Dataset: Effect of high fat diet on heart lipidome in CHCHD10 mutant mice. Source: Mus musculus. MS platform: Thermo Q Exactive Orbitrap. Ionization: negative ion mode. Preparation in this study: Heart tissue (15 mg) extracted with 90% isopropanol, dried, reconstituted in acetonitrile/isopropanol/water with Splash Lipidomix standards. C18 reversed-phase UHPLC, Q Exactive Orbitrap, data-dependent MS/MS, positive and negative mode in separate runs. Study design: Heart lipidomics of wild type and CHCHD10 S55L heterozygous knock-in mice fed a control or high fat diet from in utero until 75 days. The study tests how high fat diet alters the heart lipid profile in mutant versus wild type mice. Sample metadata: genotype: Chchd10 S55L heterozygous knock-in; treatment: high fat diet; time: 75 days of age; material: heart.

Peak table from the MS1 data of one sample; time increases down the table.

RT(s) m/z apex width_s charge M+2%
1391 1459.999 3.3e5 13 1 -
1391 1409.982 3.3e5 20 1 42
1391 843.853 1.3e5 11 1 24
1391 271.228 4.4e4 80 - -
1392 1375.963 1.5e5 9 1 -
1392 297.244 5.1e4 61 - -
1392 711.626 4.5e4 17 1 -
1393 1436.002 5.8e5 11 1 -
1393 1454.157 5.4e4 7 - -
1394 1507.043 5.8e5 12 1 -
1394 1486.011 2.7e5 21 1 54
1394 1462.014 1.9e5 23 - -
1394 1484.031 1.1e5 6 - -
1395 1076.826 1.4e5 11 1 -
1395 768.709 9.3e4 10 1 -
1395 724.683 7.2e4 10 1 -
1395 915.912 5.1e4 11 1 -
1397 1226.910 1.9e5 10 1 44
1397 1512.030 6.0e4 12 1 -
1398 1442.013 2.1e5 13 1 -
1398 1538.984 4.8e4 24 - -
1399 1469.030 1.4e5 13 1 -
1399 1415.997 8.0e4 13 1 -
1399 1078.836 5.0e4 12 1 -
1400 1052.827 1.9e5 11 1 -
1400 1463.020 1.5e5 20 - -
1400 602.892 1.1e5 53 - -
1400 1489.034 9.5e4 18 - -
1401 1438.015 3.3e5 19 1 -
1401 881.477 7.8e4 7 1 -
1403 265.148 1.3e5 85 - -
1403 601.896 5.0e4 46 - -
1404 633.885 8.9e4 50 - -
1404 1377.977 5.4e4 13 1 -
1404 782.725 5.2e4 10 - -
1404 600.897 5.1e4 54 - -
1405 1464.031 1.5e5 11 1 -
1405 1441.035 7.9e4 13 - -
1405 632.887 7.8e4 51 - -
1406 885.902 1.0e5 11 1 23
1406 603.892 4.4e4 50 - -
1407 1483.040 4.4e5 25 - -
1407 1460.033 6.7e4 5 - -
1409 1418.013 1.1e5 12 1 42
1409 1509.058 1.1e5 25 1 -
1409 1444.022 7.8e4 20 1 27
1409 1066.843 5.3e4 10 1 -
1410 636.879 6.1e4 48 1 -
1410 1532.941 5.0e4 43 1 104
1410 1104.859 4.9e4 11 1 -
1411 1054.842 9.0e4 14 1 24
1411 635.882 8.1e4 49 - -
1413 796.741 6.4e4 10 1 -
1413 752.714 6.2e4 8 1 -
1415 830.593 2.6e5 88 1 -
1415 766.540 2.5e5 82 1 19
1415 790.540 1.8e5 78 1 -
1415 862.685 1.4e5 13 1 25
1415 742.540 1.4e5 77 1 -
1415 1434.039 1.0e5 11 1 -
1415 855.596 7.5e4 12 - -
1415 746.515 5.3e4 31 1 -
1415 1080.859 5.1e4 12 1 -
1415 886.555 4.9e4 19 - -
1415 327.181 4.8e4 217 - -
1416 774.545 5.4e4 86 - -
1416 750.545 4.9e4 74 - -
1417 1459.047 5.1e5 11 1 -
1417 326.188 1.6e5 268 1 -
1417 874.788 9.6e4 8 1 -
1417 848.773 8.1e4 14 1 -
1417 927.949 6.5e4 12 1 21
1418 909.509 4.9e4 8 1 -
1418 313.165 4.8e4 250 - -
1419 297.153 2.8e5 337 - -
1419 1484.056 2.0e5 26 1 -
1419 340.204 1.2e5 276 - -
1421 231.932 2.8e5 120 - -
1424 312.172 1.5e5 269 - -
1430 1461.064 1.0e5 14 1 18
1430 1487.082 5.0e4 11 1 -
1431 1418.107 6.5e4 11 1 54
1431 969.996 4.4e4 13 1 -
1433 876.804 1.1e5 10 1 25
1433 298.157 5.3e4 252 - -
1433 893.794 4.3e4 10 1 -
1434 902.820 9.7e4 8 1 -
1434 248.922 4.8e4 127 - -
1434 928.836 4.6e4 11 1 -
1443 410.162 8.7e4 34 1 -
1443 424.178 5.9e4 32 1 -
1443 1012.044 4.6e4 11 1 -
1445 1418.076 6.0e4 8 1 43
1448 956.867 5.9e4 11 1 -
1449 1486.166 1.8e5 11 1 55
1449 904.836 1.1e5 10 1 22
1449 930.851 1.1e5 10 1 -
1451 735.045 1.4e5 81 1 -
1452 377.273 7.1e4 158 1 -
1452 734.049 6.5e4 54 - -
1452 723.480 6.4e4 7 2 -
1452 733.050 6.4e4 55 - -
1459 944.867 4.8e4 8 1 -
1464 410.162 8.7e4 12 - -
1466 958.882 8.7e4 10 1 -
1467 932.867 1.0e5 10 1 26
1469 1554.229 5.1e4 11 1 67
1469 737.043 4.8e4 90 - -
1472 1465.971 3.1e5 292 1 -
1477 946.883 4.4e4 10 1 23
1487 960.898 4.4e4 10 1 33
1490 255.823 7.7e4 101 - -
1490 257.820 7.2e4 112 - -
1493 219.846 4.8e4 115 - -
1507 299.867 4.9e4 179 - -
1510 382.131 4.6e4 160 - -
1512 271.055 1.1e5 209 - -
1518 410.163 1.3e5 147 - -
1519 492.110 1.9e5 146 1 -
1519 396.147 1.3e5 161 1 -
1519 495.109 5.6e4 119 - -
1523 297.869 5.0e4 157 - -
1528 424.178 9.7e4 143 - -
1533 1190.065 8.8e4 10 1 46
1539 496.103 1.1e5 130 - -
1540 494.107 2.3e5 145 - -
1553 1258.127 2.7e5 10 1 57
1571 393.173 8.4e4 163 - -
1576 1326.189 8.9e4 10 1 54
1588 379.157 8.2e4 164 - -
1597 361.164 4.4e4 211 - -
1611 407.188 6.2e4 145 - -
1639 269.044 4.6e4 240 - -
1639 316.910 4.5e4 15 - -
1640 299.920 5.2e4 17 - -
1641 254.065 9.0e4 219 - -
1642 367.907 8.7e4 14 - -
1642 435.895 6.9e4 12 1 -
1642 622.880 6.6e4 6 - -
1642 595.861 6.4e4 6 - -
1642 690.866 6.3e4 10 - -
1642 527.872 6.0e4 7 - -
1642 554.891 5.4e4 6 - -
1642 486.905 5.0e4 6 - -
1642 390.040 5.0e4 9 - -
1642 663.848 4.8e4 9 - -
1642 322.053 4.5e4 119 - -
1644 605.890 2.9e5 7 - -
1644 537.902 2.7e5 7 1 -
1644 469.914 2.1e5 9 1 -
1644 741.864 1.8e5 7 - -
1644 401.926 1.3e5 11 - -
1644 510.882 1.3e5 9 - -
1644 782.833 9.3e4 10 - -
1644 503.882 8.3e4 11 1 15
1644 706.940 8.0e4 14 1 30
1644 265.951 7.1e4 12 - -
1644 526.015 7.1e4 9 1 -
1644 458.028 6.8e4 9 - -
1644 306.920 6.4e4 12 - -
1644 729.978 6.3e4 7 - -
1644 661.991 6.3e4 7 - -
1644 594.003 6.2e4 9 - -
1644 639.857 5.4e4 7 - -
1644 571.869 5.3e4 9 - -
1644 374.907 5.2e4 11 - -
1644 580.867 5.1e4 9 - -
1644 731.836 4.9e4 7 - -
1644 707.845 4.5e4 6 - -
1645 792.862 4.4e5 6 1 6
1645 860.849 2.9e5 6 1 -
1645 673.877 2.1e5 7 - -
1645 249.978 2.1e5 9 - -
1645 235.926 1.9e5 7 1 -
1645 928.837 1.8e5 6 1 -
1645 333.939 1.5e5 10 - -
1645 809.851 1.5e5 7 - -
1645 578.870 1.4e5 9 - -
1645 439.889 1.3e5 6 - -
1645 646.858 1.2e5 10 - -
1645 643.852 1.1e5 5 - -
1645 996.825 1.1e5 6 1 -
1645 575.864 1.1e5 5 - -
1645 507.876 1.1e5 7 - -
1645 714.846 1.1e5 9 - -
1645 877.838 1.1e5 7 - -
1645 711.839 8.2e4 6 - -
1645 371.901 8.1e4 7 - -
1645 945.826 8.0e4 6 - -
1645 442.895 7.9e4 10 - -
1645 850.821 7.6e4 10 1 32
1645 1064.813 6.4e4 6 - -
1645 779.827 5.1e4 6 - -
1645 594.843 4.9e4 6 - -
1645 918.809 4.4e4 10 1 44
1646 672.860 4.3e5 7 - -
1646 740.848 3.7e5 7 - -
1646 808.835 2.9e5 6 - -
1646 876.823 2.0e5 7 - -
1646 944.811 1.6e5 6 - -
1646 621.863 1.1e5 9 - -
1646 514.894 9.7e4 7 - -
1646 689.851 9.1e4 10 - -
1646 582.882 8.8e4 7 - -
1646 1012.798 8.7e4 6 1 -
1646 650.868 8.4e4 6 - -
1646 757.838 8.2e4 9 - -
1646 718.856 7.7e4 6 - -
1646 553.876 7.6e4 12 - -
1646 825.825 6.7e4 7 - -
1646 893.813 6.7e4 6 - -
1646 960.787 5.9e4 7 1 -
1646 1080.786 5.6e4 6 1 -
1646 662.832 5.6e4 6 - -
1646 387.115 5.4e4 16 - -
1646 786.844 4.9e4 5 - -
1646 1029.788 4.9e4 5 - -
1646 598.855 4.6e4 6 - -
1647 604.873 5.6e5 7 - -
1647 536.885 4.5e5 9 - -
1647 468.897 2.6e5 9 1 7
1647 620.846 1.4e5 7 - -
1647 400.910 1.4e5 10 - -
1647 824.809 1.1e5 6 - -
1647 688.834 1.1e5 7 - -
1647 332.922 1.1e5 10 - -
1647 756.821 1.1e5 7 - -
1647 552.859 9.1e4 7 - -
1647 892.799 8.5e4 7 - -
1647 378.919 7.3e4 9 - -
1647 446.907 7.0e4 10 - -
1647 692.857 6.2e4 6 - -
1647 485.888 5.2e4 15 - -
1647 834.848 4.8e4 10 - -
1647 934.787 4.6e4 11 - -
1647 264.935 4.4e4 11 - -
1647 617.853 4.3e4 7 - -
1648 624.869 7.4e4 9 - -
1648 766.860 5.7e4 11 - -
1648 698.874 5.2e4 12 - -
1648 396.892 5.0e4 11 - -
1648 484.871 4.6e4 9 - -
1648 630.887 4.5e4 13 - -
1648 814.788 4.4e4 9 - -
1650 798.811 6.4e4 10 - -
1650 556.881 6.1e4 9 - -
1650 730.832 6.0e4 5 - -
1650 458.880 5.6e4 10 - -
1650 866.801 4.9e4 11 - -
1651 526.870 5.0e4 11 - -
1651 390.892 4.7e4 10 - -
1651 594.856 4.4e4 9 - -
1652 832.609 1.7e5 9 1 13
1652 742.541 1.4e5 9 1 19
1652 322.905 5.2e4 11 - -
1653 830.594 3.9e5 9 1 -
1653 802.563 2.1e5 6 1 -
1653 854.594 2.0e5 9 1 26
1653 766.541 1.8e5 9 1 18
1653 790.541 1.5e5 9 1 -
1653 804.578 9.8e4 7 1 23
1653 834.531 8.2e4 16 - -
1653 774.546 5.5e4 9 1 -
1653 898.582 5.2e4 7 1 -
1653 575.540 4.9e4 7 - -
1654 885.552 4.2e5 7 1 20
1654 826.563 1.5e5 6 1 -
1654 828.577 1.0e5 7 1 -
1654 850.563 9.4e4 7 1 -
1654 762.510 8.7e4 7 1 -
1654 746.515 8.5e4 7 - -
1654 747.520 8.0e4 6 1 -
1654 878.594 7.8e4 7 1 -
1654 764.525 7.0e4 7 1 -
1654 592.530 5.6e4 7 1 -
1654 852.576 5.5e4 6 1 -
1654 788.522 5.1e4 5 1 -
1663 354.062 7.9e4 24 1 -
1664 346.057 9.9e4 48 1 -
1667 347.041 9.9e4 61 1 -
1724 1447.969 5.3e4 24 1 69
1725 242.944 6.4e4 88 - -
1731 304.915 2.4e5 62 1 -
1734 372.902 6.0e4 58 - -
1735 434.873 5.8e4 52 1 -
1740 321.905 5.0e4 58 - -
1741 414.891 5.2e4 61 - -
1741 476.861 5.0e4 52 - -
